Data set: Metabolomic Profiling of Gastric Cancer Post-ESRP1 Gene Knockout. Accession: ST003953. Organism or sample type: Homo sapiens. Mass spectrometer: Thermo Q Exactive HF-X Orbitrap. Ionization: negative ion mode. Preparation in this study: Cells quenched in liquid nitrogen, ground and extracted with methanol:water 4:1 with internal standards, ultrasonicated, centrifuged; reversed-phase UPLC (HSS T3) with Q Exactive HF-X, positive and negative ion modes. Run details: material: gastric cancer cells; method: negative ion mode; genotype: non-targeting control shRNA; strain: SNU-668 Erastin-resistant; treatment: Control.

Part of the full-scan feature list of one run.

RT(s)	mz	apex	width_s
6	261.8507	3.5e5	5
6	256.8461	3.1e5	4
7	122.8931	8.5e5	14
7	197.8595	3.8e5	5
7	195.8616	3.0e5	5
7	184.9152	3.9e5	7
7	154.8678	2.9e5	6
7	182.8996	2.9e5	6
7	102.9557	1.2e6	8
7	443.6773	3.5e5	13
7	164.8387	3.2e5	8
7	174.8738	3.1e5	6
8	207.9306	1.8e6	21
8	162.8415	3.6e5	4
8	235.9257	1.1e6	21
8	199.8987	3.6e5	22
9	197.9017	8.9e5	23
9	225.8968	7.8e5	22
9	90.0266	6.3e5	12
10	116.9210	4.6e5	8
10	111.0189	1.3e6	6
10	116.9032	5.6e5	5
10	197.7546	3.2e5	6
11	80.9737	1.4e6	3
11	102.9557	1.4e6	6
11	197.8580	3.1e5	5
11	227.8939	3.1e5	19
12	94.9239	8.5e5	10
13	118.9258	6.1e5	1
13	92.9268	1.2e6	11
14	80.9738	1.4e6	2
15	178.9770	6.5e5	21
15	116.9197	3.1e5	2
16	92.9269	1.4e6	4
16	90.9859	5.7e5	3
17	221.8512	6.7e5	22
17	579.0259	3.1e5	22
17	102.9557	1.3e6	2
17	96.9685	1.2e6	3
17	91.0183	6.6e5	1
17	118.9258	4.9e5	5
19	96.9685	1.1e6	1
19	82.9708	6.3e5	10
20	164.9264	1.0e6	22
20	91.0040	7.1e5	1
21	91.0189	6.2e5	5
21	166.9235	3.5e5	21
21	92.9269	1.4e6	3
21	119.9459	3.1e5	16
21	174.9553	1.8e6	22
21	117.9276	1.7e6	5
21	90.9871	6.6e5	1
21	102.9557	1.4e6	5
21	118.9258	4.3e5	4
22	94.9240	9.7e5	10
22	154.8976	4.0e5	20
22	128.8911	7.4e5	17
22	155.9102	3.2e5	18
23	288.9362	3.6e5	4
23	132.8854	3.0e5	15
23	80.9738	1.3e6	2
23	259.8160	5.4e5	3
23	265.8772	3.5e5	2
23	197.8589	3.4e5	2
23	304.9086	3.2e5	2
23	255.8219	1.4e6	22
23	142.9143	8.1e5	2
23	110.9249	7.7e5	3
23	152.9434	7.2e5	2
23	279.9201	7.2e5	2
23	230.9084	6.6e5	3
23	244.8693	6.1e5	2
23	151.9466	5.9e5	2
23	275.9058	5.5e5	3
23	165.9390	5.3e5	3
23	164.9341	4.8e5	3
23	368.8781	4.6e5	1
23	242.8721	4.6e5	2
23	104.9588	3.9e5	3
24	252.9010	3.0e6	2
24	153.8676	1.9e6	2
24	149.9495	1.8e6	3
24	386.9387	1.7e6	2
24	257.8189	1.5e6	11
24	376.9099	1.1e6	1
24	175.9679	1.1e6	2
24	155.8646	1.0e6	2
24	256.8955	1.0e6	2
24	387.9398	7.9e5	1
24	388.9359	7.3e5	1
24	139.9207	5.4e5	2
24	366.8811	4.1e5	2
24	224.9059	3.1e5	2
24	120.9538	1.7e6	2
24	234.9348	7.2e5	2
24	122.9510	7.0e5	2
24	330.9173	6.8e5	1
24	266.9245	5.9e5	2
24	246.9600	5.4e5	2
24	92.9588	4.0e5	2
24	206.9078	3.6e5	3
24	208.9049	3.2e5	2
24	216.9367	2.9e6	2
24	340.9458	1.4e6	1
24	244.9637	9.7e5	2
24	373.0584	5.6e5	1
24	398.9043	5.1e5	1
24	251.0468	4.2e5	1
24	160.9347	3.7e5	2
24	274.8957	3.3e5	1
24	245.9645	2.9e5	2
25	259.0784	2.8e6	2
25	352.9118	2.0e6	1
25	284.9245	1.7e6	1
25	408.9332	1.6e6	1
25	132.9225	1.6e6	1
25	144.9225	1.5e6	2
25	327.0658	1.4e6	2
25	102.9876	1.2e6	3
25	286.9215	9.8e5	1
25	114.9881	9.5e5	4
25	354.9086	9.1e5	1
25	476.9203	7.2e5	1
25	368.9988	6.2e5	2
25	132.8668	5.1e5	1
25	116.9198	3.8e5	2
25	492.8940	3.5e5	1
25	134.8640	3.3e5	1
25	300.8984	2.9e5	1
25	430.9275	1.9e6	1
25	306.9189	1.9e6	3
25	310.9272	1.6e6	2
25	338.9883	1.2e6	2
25	129.9748	1.2e6	2
25	446.9016	1.2e6	1
25	374.9060	1.1e6	2
25	463.0403	1.0e6	1
25	395.0527	9.1e5	1
25	281.0730	9.0e5	2
25	242.9395	7.6e5	2
25	458.8673	5.9e5	2
25	360.9705	5.0e5	2
25	394.8882	4.9e5	1
25	526.8542	4.1e5	1
25	485.0345	3.5e5	1
25	510.8804	3.3e5	1
25	376.9029	3.0e5	2
25	468.8959	3.2e6	1
25	452.9221	2.5e6	1
25	536.8831	2.1e6	1
25	604.8706	1.5e6	1
25	416.8829	1.5e6	2
25	484.8699	1.4e6	2
25	552.8571	1.4e6	1
25	520.9088	1.4e6	1
25	620.8444	1.2e6	1
25	349.0604	9.5e5	2
25	672.8582	7.5e5	1
25	417.0476	7.2e5	1
25	636.8188	5.1e5	1
25	157.0110	4.6e5	2
25	365.0340	3.6e5	1
25	406.8748	2.8e6	1
25	390.9010	2.8e6	1
25	300.9317	2.2e6	1
25	186.9384	2.0e6	2
25	474.8617	1.8e6	1
25	348.8954	1.7e6	2
25	354.8614	1.6e6	1
25	196.9464	1.5e6	2
25	232.9318	1.5e6	1
25	333.0591	1.4e6	2
25	422.8487	1.3e6	1
25	300.9193	1.2e6	1
25	259.0224	1.1e6	2
25	280.9082	1.1e6	2
25	210.9495	8.6e5	2
25	368.9065	8.0e5	1
25	357.0202	8.0e5	2
25	199.0695	6.4e5	2
25	266.9323	4.3e5	1
25	229.0592	3.8e5	2
26	284.9159	3.3e6	2
26	316.9056	1.8e6	2
26	322.8929	1.5e6	3
26	300.8901	1.2e6	2
26	328.8795	1.2e6	1
26	286.8742	1.1e6	1
26	260.8923	1.0e6	1
26	352.9027	9.3e5	1
26	306.8977	9.2e5	1
26	344.8531	9.2e5	1
26	374.8849	8.5e5	1
26	390.8592	8.3e5	1
26	368.8763	8.2e5	1
26	288.8872	7.2e5	1
26	238.9102	5.2e5	1
26	458.8463	5.1e5	1
26	304.8613	4.7e5	1
26	207.9988	4.3e5	2
26	406.8330	4.0e5	1
26	532.8203	3.9e5	1
26	392.8774	3.3e5	2
26	474.8417	3.0e5	2
26	146.9457	2.9e5	1
26	260.8715	3.3e6	2
26	238.9314	2.7e6	3
26	312.8850	2.6e6	1
26	328.8588	2.5e6	1
26	254.9057	1.8e6	2
26	246.8945	1.5e6	2
26	396.8457	1.3e6	2
26	262.8688	1.2e6	2
26	344.8325	1.1e6	1
26	203.0563	1.1e6	2
26	290.9031	1.0e6	2
26	380.8721	9.2e5	1
26	330.8560	8.6e5	1
26	240.9285	8.6e5	2
26	412.8192	8.5e5	3
26	464.8332	8.4e5	1
26	358.8481	7.9e5	2
26	176.9095	7.9e5	2
26	172.9406	7.7e5	2
26	390.8801	7.4e5	2
26	342.8742	7.2e5	2
26	338.8670	6.9e5	2
26	380.8301	6.8e5	1
26	324.8899	6.6e5	2
26	314.8822	6.4e5	2
26	256.9028	6.1e5	1
26	318.8507	5.7e5	1
26	370.8435	5.3e5	2
26	470.7766	5.2e5	3
26	296.8689	5.2e5	3
26	480.8073	5.0e5	1
26	91.0192	4.1e5	3
26	182.9285	3.5e5	2
26	205.0535	3.0e5	2
26	222.9153	3.3e6	2
26	170.9435	2.1e6	2
26	228.9025	1.7e6	2
26	318.8299	1.7e6	2
26	238.8894	1.6e6	2
26	306.8769	1.6e6	2
26	312.8641	1.4e6	2
26	302.8561	1.3e6	2
26	296.8900	1.2e6	2
26	296.8480	1.2e6	2
26	224.9123	1.2e6	2
26	320.8268	1.2e6	2
26	314.8613	1.0e6	2
26	298.8871	9.4e5	2
26	304.8531	8.8e5	2
26	334.8039	7.7e5	2
26	328.8381	7.6e5	2
26	276.8453	7.2e5	1
26	186.9176	5.8e5	2
26	370.8012	5.3e5	3
26	372.7982	5.1e5	4
26	428.7598	5.0e5	4
26	282.8712	5.0e5	2
26	380.8511	4.8e5	2
26	354.8278	4.6e5	2
26	223.9937	3.4e5	7
27	225.0613	3.8e6	2
27	120.9267	3.2e6	2
27	234.8685	3.2e6	2
27	250.8426	2.0e6	2
27	294.8036	1.8e6	2
27	236.8656	1.7e6	3
27	252.8398	1.6e6	2
27	244.8768	1.4e6	2
27	310.7982	1.3e6	3
27	236.8449	1.3e6	2
27	160.9147	1.3e6	2
27	179.0554	1.2e6	2
27	220.8708	1.2e6	2
27	218.8737	1.1e6	2
27	230.8997	1.1e6	2
27	278.8296	1.0e6	2
27	366.7597	9.0e5	2
27	298.8453	8.6e5	2
27	280.8742	8.6e5	2
27	294.8241	8.1e5	4
27	162.9117	8.0e5	3
27	326.7721	6.8e5	2
27	240.8867	4.9e5	2
27	356.8036	4.6e5	2
27	504.6895	4.4e5	2
27	312.7953	4.2e5	2
27	354.8067	3.7e5	2
27	446.7309	3.5e5	3
27	268.8140	3.1e5	2
27	88.0393	2.9e6	1
27	284.7748	2.6e6	2
27	112.8949	1.8e6	7
27	300.7488	1.7e6	2
27	163.9902	1.6e6	2
27	212.0204	1.5e6	2
27	74.0237	1.4e6	3
27	234.8478	1.4e6	2
27	168.8569	1.3e6	8
27	191.0013	1.3e6	2
27	302.7458	1.2e6	2
27	308.8012	1.1e6	2
27	368.7562	1.1e6	3
27	384.7307	1.1e6	2
27	304.7903	1.0e6	4
27	224.8188	1.0e6	3
27	138.9200	9.0e5	6
27	302.7931	8.9e5	8
27	242.7900	8.7e5	2
27	292.8273	8.6e5	5
27	360.7517	8.4e5	9
27	360.7045	8.1e5	2
27	72.0080	7.4e5	3
27	155.0586	7.0e5	2
27	386.7277	6.8e5	4
27	324.7751	6.8e5	2
27	442.6893	6.6e5	2
27	358.7072	6.6e5	6
27	204.9783	6.3e5	3
27	140.9172	5.6e5	9
27	370.7536	5.4e5	4
27	184.8309	5.4e5	6
27	430.7567	4.9e5	8
27	424.7181	4.9e5	2
27	306.7876	4.9e5	8
27	272.7951	4.8e5	3
27	440.6920	4.7e5	3
27	400.7047	4.6e5	2
27	352.7827	4.4e5	2
27	444.7336	3.1e5	4
28	152.8828	3.7e6	8
28	124.0064	3.7e6	3
28	114.0186	3.4e6	2
28	150.8858	3.4e6	8
28	288.8164	2.4e6	9
28	286.8193	2.2e6	9
28	268.8009	2.1e6	2
28	176.0089	2.0e6	2
28	203.0200	1.9e6	3
28	346.7747	1.8e6	8
28	286.7719	1.8e6	3
28	282.7777	1.7e6	2
28	226.8159	1.6e6	2
28	166.8598	1.4e6	7
28	210.8418	1.4e6	7
28	362.7487	1.2e6	8
28	154.8799	1.2e6	8
28	270.7980	1.1e6	2
28	266.8039	1.1e6	3
28	110.0713	1.1e6	2
28	420.7072	1.0e6	3
28	348.7719	9.8e5	4
28	211.9703	9.8e5	3
28	208.8448	9.5e5	3
28	290.8137	9.0e5	9
28	190.0383	9.0e5	3
28	298.7514	8.5e5	3
28	228.8130	8.3e5	3
28	364.7457	7.9e5	7
28	409.8819	7.9e5	2
28	251.0050	7.9e5	2
28	411.9265	7.7e5	3
28	404.7332	7.7e5	4
28	205.0170	7.3e5	2
28	288.7690	7.1e5	3
28	212.8389	6.7e5	3
28	178.0059	6.4e5	2
28	393.9079	6.1e5	2
28	426.7150	6.1e5	8
28	444.6859	5.7e5	3
28	422.7042	5.3e5	3
28	173.1036	5.3e5	4
28	436.6810	4.9e5	3
28	227.9443	4.8e5	2
28	453.9111	4.7e5	2
28	407.8846	4.7e5	2
28	316.7225	4.4e5	5
28	286.0229	4.4e5	2
28	342.7332	3.9e5	7
28	182.8338	3.4e5	4
28	425.8559	3.3e5	2
28	188.0670	2.7e6	3
28	167.0221	2.0e6	2
28	127.0503	1.6e6	3
28	241.9601	1.5e6	3
28	181.0378	1.5e6	2
28	191.0668	1.2e6	2
28	246.0729	1.1e6	2
28	395.9521	1.0e6	3
28	191.9854	1.0e6	3
28	275.9939	9.8e5	2
28	122.9843	9.6e5	4
28	469.8846	8.0e5	2
28	272.0072	6.4e5	3
28	299.9188	6.3e5	6
28	455.9081	5.7e5	2
